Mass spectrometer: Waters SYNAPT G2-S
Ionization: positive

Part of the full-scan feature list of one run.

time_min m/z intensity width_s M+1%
0.30 270.9086 1.2e3 23 -
0.38 224.9077 1.5e2 20 -
0.43 328.8793 3.0e2 28 -
0.57 381.0812 6.5e2 33 -
0.57 275.8825 2.8e2 40 -
0.63 345.8549 2.1e2 28 -
0.77 130.0498 1.1e3 20 -
0.77 116.0712 7.1e2 12 -
0.84 182.0800 5.1e2 13 -
0.90 279.0927 9.8e2 33 -
0.90 153.0659 9.7e2 28 -
0.98 112.9563 1.1e3 12 -
0.98 157.9660 1.0e3 25 -
0.98 148.9326 9.8e2 20 -
0.98 107.9068 6.1e2 15 -
0.98 161.9609 4.3e2 32 -
0.98 177.9916 4.0e2 23 -
0.98 115.9568 3.5e2 33 -
0.98 197.9602 3.2e2 36 -
0.98 226.9110 2.7e2 44 -
0.98 219.0153 2.4e2 20 -
0.98 174.1265 2.4e2 40 -
0.98 144.9809 2.2e2 41 -
1.04 233.9817 1.5e3 20 -
1.04 133.0856 1.3e3 20 -
1.04 215.9708 1.2e3 25 -
1.04 171.1488 1.1e3 53 -
1.04 113.9401 1.0e3 16 -
1.04 154.9660 9.4e2 16 -
1.04 110.9759 9.4e2 25 -
1.04 182.0580 8.7e2 40 -
1.04 163.1132 8.5e2 20 -
1.04 185.9605 8.0e2 20 -
1.04 220.1114 7.1e2 28 -
1.04 158.9964 6.0e2 20 -
1.04 187.1258 5.8e2 28 -
1.04 132.1024 5.2e2 33 -
1.04 143.0010 5.1e2 25 -
1.04 173.9611 4.0e2 20 -
1.04 265.0229 3.6e2 28 -
1.04 155.9728 3.6e2 40 -
1.04 167.9739 3.4e2 32 -
1.10 133.9279 1.7e3 20 -
1.10 185.8829 6.1e2 28 -
1.10 135.9262 4.6e2 28 -
1.10 197.1278 4.1e2 28 -
1.18 128.9856 1.2e3 23 -
1.18 156.0093 1.2e3 28 -
1.18 270.0208 8.7e2 28 -
1.18 156.0231 8.7e2 36 -
1.18 100.9324 8.6e2 48 -
1.18 156.9743 8.5e2 33 -
1.18 208.9561 7.6e2 31 -
1.18 112.9690 6.2e2 33 -
1.18 139.0079 5.9e2 25 -
1.18 293.8532 4.5e2 16 -
1.18 100.9911 4.2e2 20 -
1.18 142.9803 3.2e2 44 -
1.18 280.0972 2.8e2 48 -
1.23 130.9791 1.8e3 36 -
1.23 193.9320 6.6e2 20 -
1.23 118.9428 5.2e2 28 -
1.23 174.9919 5.1e2 28 -
1.23 237.9560 4.6e2 36 -
1.23 250.9881 3.6e2 33 -
1.23 307.8570 3.6e2 23 -
1.23 213.8877 3.4e2 16 -
1.23 194.1189 3.3e2 32 -
1.23 109.9699 3.0e2 61 -
1.23 124.9915 2.5e2 32 -
1.23 132.9038 2.1e2 36 -
1.23 276.9081 2.0e2 23 -
1.31 173.9302 1.1e3 44 -
1.31 116.9744 7.5e2 63 -
1.31 218.8667 7.3e2 52 -
1.31 305.9505 6.6e2 36 -
1.31 279.8634 6.2e2 48 -
1.31 253.9901 5.7e2 36 -
1.31 347.9970 4.8e2 28 -
1.31 301.0734 4.0e2 25 -
1.31 112.9895 4.0e2 31 -
1.31 205.0154 3.9e2 36 -
1.31 137.9637 3.9e2 35 -
1.31 210.9605 3.7e2 25 -
1.31 207.9684 3.3e2 25 -
1.31 131.9870 3.2e2 49 -
1.31 263.9026 2.6e2 56 -
1.31 407.8204 2.3e2 76 -
1.31 144.9908 2.2e2 36 -
1.37 160.9645 5.5e2 48 -
1.37 101.9650 4.6e2 44 -
1.37 189.9454 4.6e2 81 -
1.37 411.7565 4.1e2 52 -
1.37 381.0815 3.8e2 33 -
1.37 127.9793 3.6e2 63 -
1.37 193.1310 3.5e2 89 -
1.37 228.8908 2.9e2 44 -
1.37 199.0220 2.9e2 16 -
1.37 156.9615 2.7e2 44 -
1.37 135.9454 2.5e2 25 -
1.37 156.9944 2.4e2 44 -
1.37 291.8570 2.3e2 48 -
1.37 227.9052 2.3e2 41 -
1.37 105.9632 2.2e2 84 -
1.37 392.8137 2.1e2 36 -
1.37 252.0125 1.8e2 33 -
1.37 277.9155 1.8e2 40 -
1.37 228.9088 1.4e2 23 -
1.45 230.8895 4.9e2 28 -
1.45 216.9402 4.2e2 44 -
1.45 328.9662 4.1e2 40 -
1.45 193.9405 3.6e2 33 -
1.45 291.8666 2.9e2 40 -
1.45 172.0381 2.3e2 31 -
1.45 114.9584 1.8e2 56 -
1.45 412.7674 1.4e2 31 -
1.45 278.8356 1.4e2 23 -
1.51 229.8988 1.8e3 44 12
1.51 142.9611 7.6e2 59 -
1.51 178.9092 6.7e2 44 -
1.51 237.9603 6.6e2 33 -
1.51 138.9638 5.7e2 48 -
1.51 156.0426 5.4e2 61 -
1.51 209.9384 4.7e2 48 -
1.51 234.8628 4.1e2 24 -
1.51 269.9054 3.5e2 28 -
1.51 225.1120 3.3e2 33 -
1.51 288.9255 2.8e2 28 -
1.51 273.8863 2.8e2 68 -
1.51 210.9720 2.3e2 33 -
1.51 389.8119 2.1e2 28 -
1.51 311.8344 2.1e2 28 -
1.51 159.9692 1.9e2 48 -
1.51 339.8293 1.8e2 44 -
1.56 150.9143 1.4e3 61 -
1.56 139.9631 6.3e2 71 -
1.56 179.9145 4.3e2 20 -
1.56 136.9329 3.7e2 20 -
1.56 278.9839 3.3e2 48 -
1.56 329.8454 3.0e2 31 -
1.56 328.8739 2.9e2 36 -
1.56 285.9463 2.0e2 40 -
1.56 274.8601 1.7e2 33 -
1.56 107.9610 1.5e2 48 -
1.64 251.9064 6.8e2 40 -
1.64 156.0029 4.2e2 28 -
1.64 153.0074 3.6e2 56 -
1.64 385.8397 3.2e2 40 -
1.64 367.8274 2.9e2 76 -
1.64 273.8901 2.8e2 71 -
1.70 227.8845 7.4e2 20 -
1.70 219.9352 7.0e2 59 -
1.70 414.2644 3.7e2 20 -
1.70 348.8874 2.6e2 31 -
1.70 250.9923 2.6e2 43 -
1.70 220.9371 2.4e2 36 -
1.70 375.8483 2.0e2 44 -
1.70 350.8240 1.9e2 24 -
1.70 172.8616 1.8e2 59 -
1.78 194.1175 1.5e3 44 12
1.78 168.9246 4.7e2 52 -
1.78 243.8976 3.9e2 56 -
1.78 255.8771 3.8e2 53 -
1.78 223.9066 3.1e2 12 -
1.78 287.9180 2.9e2 64 -
1.78 202.8952 2.4e2 52 -
1.78 237.9371 2.0e2 44 -
1.78 312.8371 1.9e2 23 -
1.78 141.0720 1.9e2 36 -
1.84 193.9290 5.8e2 20 -
1.84 178.1217 5.6e2 15 -
1.84 138.9896 4.7e2 84 -
1.84 234.8669 2.5e2 59 -
1.91 166.0854 1.4e3 15 -
1.91 103.0543 1.3e3 12 -
1.91 111.9687 7.8e2 72 -
1.91 285.8804 3.0e2 128 -
1.91 185.8837 2.8e2 68 -
1.97 189.0426 1.7e3 15 -
1.97 241.8837 4.0e2 92 -
1.97 221.1622 2.9e2 76 -
1.97 182.9613 2.7e2 53 -
1.97 310.9356 2.2e2 44 -
2.03 371.2289 6.2e2 25 -
2.03 267.1349 2.7e2 28 -
2.03 115.9804 2.7e2 28 -
2.03 140.9959 2.6e2 53 -
2.03 142.9906 1.5e2 92 -
2.11 132.0812 1.3e3 16 -
2.11 133.0860 1.0e3 28 -
2.11 130.0653 9.8e2 25 -
2.11 187.0944 6.6e2 16 -
2.11 409.1828 5.4e2 25 -
2.11 177.1119 4.7e2 20 -
2.11 388.2522 4.6e2 25 -
2.11 212.1171 3.0e2 16 -
2.17 213.1096 7.4e2 36 -
2.17 149.9269 3.4e2 28 -
2.17 183.0984 3.2e2 21 -
2.17 169.9324 2.7e2 56 -
2.17 144.9810 2.0e2 56 -
2.24 171.0990 9.7e2 16 -
2.24 267.1196 7.1e2 28 -
2.24 231.1197 6.5e2 33 -
2.24 201.1093 4.9e2 25 -
2.24 137.9655 2.9e2 92 -
2.30 333.1869 7.3e2 20 -
2.30 384.1468 2.7e2 28 -
2.30 220.9340 2.4e2 21 -
2.30 317.8503 1.7e2 72 -
2.38 245.1357 8.1e2 48 -
2.38 102.0132 7.0e2 232 -
2.38 253.1043 4.4e2 25 -
2.38 784.1878 4.0e2 20 -
2.38 166.9583 4.0e2 117 -
2.38 201.0759 3.9e2 44 -
2.38 259.1153 3.1e2 28 -
2.38 195.0984 2.8e2 63 -
2.38 234.9427 2.3e2 33 -
2.38 245.0615 1.8e2 28 -
2.44 428.1884 5.7e2 23 -
2.44 291.8614 5.0e2 16 -
2.44 271.1141 4.7e2 40 -
2.44 653.8304 4.0e2 20 -
2.44 650.6563 3.2e2 16 -
2.44 211.0932 3.1e2 44 -
2.44 174.9364 2.6e2 36 -
2.44 215.8869 2.1e2 48 -
2.44 193.0831 2.0e2 32 -
2.44 207.9852 1.9e2 59 -
2.44 158.0028 1.7e2 56 -
2.50 289.1621 1.5e3 20 -
2.50 251.1247 1.4e3 23 -
2.50 363.1973 7.8e2 32 -
2.50 319.1695 6.1e2 20 -
2.50 179.9901 4.8e2 135 -
2.50 385.8344 2.7e2 44 -
2.50 124.0872 1.7e2 28 -
2.58 285.1303 1.4e3 28 -
2.58 123.0805 1.2e3 16 -
2.58 613.3379 1.1e3 15 -
2.58 240.0070 1.1e3 16 -
2.58 231.0597 9.2e2 36 -
2.58 258.0176 6.7e2 36 -
2.58 116.9755 4.9e2 64 -
2.58 169.0864 4.3e2 36 -
2.58 317.9831 4.3e2 36 -
2.58 227.1262 3.5e2 36 -
2.58 283.1161 2.9e2 48 -
2.58 181.0533 2.7e2 44 -
2.58 239.9558 2.5e2 76 -
2.63 301.0732 4.4e2 79 -
2.63 192.9302 3.7e2 76 -
2.63 168.9265 2.2e2 20 -
2.71 347.2002 5.1e2 23 -
2.71 207.0983 4.1e2 91 -
2.71 308.8660 2.7e2 56 -
2.71 297.1642 2.2e2 28 -
2.77 499.1890 1.5e3 20 -
2.77 272.0346 3.8e2 76 -
2.77 118.0659 2.9e2 21 -
2.85 412.2094 4.0e2 15 -
2.85 174.0534 2.3e2 40 -
2.85 226.9520 2.3e2 28 -
2.85 190.9514 2.1e2 31 -
2.85 277.1411 1.9e2 28 -
2.85 280.8669 1.6e2 41 -
2.85 226.1581 1.5e2 20 -
2.91 117.9594 9.5e2 64 -
2.91 271.1503 5.4e2 25 -
2.91 391.2277 4.7e2 23 -
2.91 253.1033 4.4e2 28 -
2.91 377.2096 3.6e2 23 -
2.91 119.0903 2.9e2 41 -
2.91 209.1133 2.5e2 41 -
2.91 288.8595 2.4e2 23 -
2.91 329.8433 1.9e2 20 -
2.91 127.9674 1.8e2 36 -
2.91 100.5100 1.7e2 40 -
2.91 339.8324 1.5e2 41 -
2.96 303.1767 6.5e2 36 -
2.96 144.9917 3.1e2 100 -
2.96 185.9273 3.0e2 105 -
2.96 178.9086 2.7e2 44 -
2.96 189.0888 2.6e2 35 -
2.96 784.4002 1.6e2 33 -
3.04 260.1852 6.8e2 12 -
3.04 435.2525 4.5e2 20 -
3.04 287.9168 4.2e2 87 -
3.04 307.1495 4.2e2 36 -
3.04 205.0832 3.1e2 44 -
3.04 375.8482 2.8e2 51 -
3.04 216.9296 2.1e2 28 -
3.04 226.9500 1.9e2 56 -
3.10 192.9481 1.7e3 273 -
3.10 114.9713 1.3e3 244 -
3.10 201.1114 8.3e2 31 -
3.10 247.8920 5.8e2 84 -
3.10 211.9277 3.2e2 36 -
3.10 295.1503 2.9e2 64 -
3.10 389.8114 2.1e2 53 -
3.10 328.8761 2.0e2 23 -
3.10 308.8611 1.8e2 41 -
3.10 162.9386 1.6e2 36 -
3.18 213.9220 6.9e2 232 -
3.18 459.2315 4.2e2 40 -
3.18 250.9549 3.3e2 112 -
3.18 263.9023 3.0e2 80 -
3.18 217.8863 2.2e2 72 -
3.18 105.9630 2.0e2 40 -
3.18 296.9024 1.7e2 28 -
3.18 295.8738 1.3e2 35 -
3.24 243.1200 7.2e2 20 -
3.24 347.2010 5.5e2 20 -
3.24 101.9401 4.5e2 76 -
3.24 241.8809 4.4e2 13 -
3.24 237.9365 3.9e2 25 -
3.24 168.9170 3.8e2 69 -
3.24 120.0815 3.7e2 28 -
3.24 219.8966 3.6e2 25 -
3.24 214.9198 2.8e2 25 -
3.24 252.8975 2.7e2 64 -
3.24 227.1249 2.7e2 31 -
3.24 213.8889 2.6e2 56 -
3.24 271.9060 1.7e2 44 -
3.24 127.9741 1.6e2 48 -
3.31 229.1408 1.8e3 43 -
3.31 439.1675 7.4e2 15 -
3.31 414.2706 5.0e2 51 -
3.31 103.9560 4.4e2 112 -
3.31 243.8994 3.0e2 68 -
3.31 201.8855 2.5e2 28 -
3.37 269.9092 1.2e3 100 -
3.37 755.3658 8.3e2 36 54
3.37 755.1104 4.9e2 16 131
3.37 135.0442 3.6e2 28 -
3.37 169.9330 3.2e2 164 -
3.37 182.9617 3.0e2 36 -
3.37 210.9264 2.9e2 36 -
3.37 220.9253 1.4e2 20 -
3.37 176.9303 1.2e2 40 -
3.37 216.1007 1.1e2 28 -
3.43 149.9066 8.3e2 232 -
3.43 465.2664 3.1e2 12 -
3.43 242.8916 2.7e2 36 -
3.43 142.9852 2.3e2 115 -
3.43 174.1279 2.1e2 76 -
3.43 231.9587 1.9e2 99 -
3.43 253.9052 1.5e2 40 -
3.51 130.0648 6.9e2 16 -
3.51 313.8814 3.5e2 31 -
3.51 113.9404 2.3e2 92 -
3.51 138.9729 2.0e2 36 -
3.51 172.8621 2.0e2 36 -
3.51 280.0961 1.9e2 108 -
3.51 124.9761 1.7e2 51 -
3.51 145.1056 1.5e2 33 -
3.57 179.9169 8.4e2 237 -
3.57 296.9069 3.0e2 28 -
3.57 273.8898 2.4e2 84 -
3.57 292.8600 1.5e2 31 -
3.57 199.0955 1.4e2 16 -
3.57 345.8521 1.3e2 44 -
3.64 125.9866 7.5e2 120 -
3.64 222.9589 6.7e2 79 -
3.64 214.9166 6.6e2 35 -
3.64 191.9316 5.9e2 33 -
3.64 192.9329 4.5e2 21 -
3.64 101.9410 3.9e2 25 -
3.64 348.8869 2.3e2 153 -
3.64 226.1589 1.7e2 40 -
3.64 226.9107 1.4e2 44 -
3.70 209.9278 1.4e3 245 -
3.70 227.8834 8.6e2 247 -
3.70 135.9924 7.1e2 123 -
3.70 242.8877 3.5e2 89 -
3.70 317.1920 2.9e2 40 -
3.70 220.9332 2.7e2 36 -
3.70 144.9818 2.3e2 64 -
3.70 248.9039 2.2e2 56 -
3.70 183.9169 2.0e2 56 -
3.70 303.8837 1.8e2 41 -
3.70 265.9019 1.8e2 36 -
3.70 171.9419 1.5e2 40 -
3.70 190.9537 1.3e2 20 -
3.78 237.9370 4.6e2 112 -
3.78 102.9544 4.0e2 145 -
3.78 389.8081 1.9e2 33 -
3.78 260.8872 1.8e2 36 -
3.78 234.8595 1.6e2 48 -
3.84 177.9013 4.5e2 76 -
3.84 310.9354 3.7e2 133 -
3.84 402.8054 2.7e2 84 -
3.84 141.0719 2.3e2 44 -
3.84 288.8634 2.2e2 48 -
3.84 115.9397 2.2e2 23 -
3.84 116.9621 2.1e2 107 -
3.84 201.9261 1.6e2 51 -
3.90 385.8349 3.5e2 56 -
3.90 230.8918 2.7e2 48 -
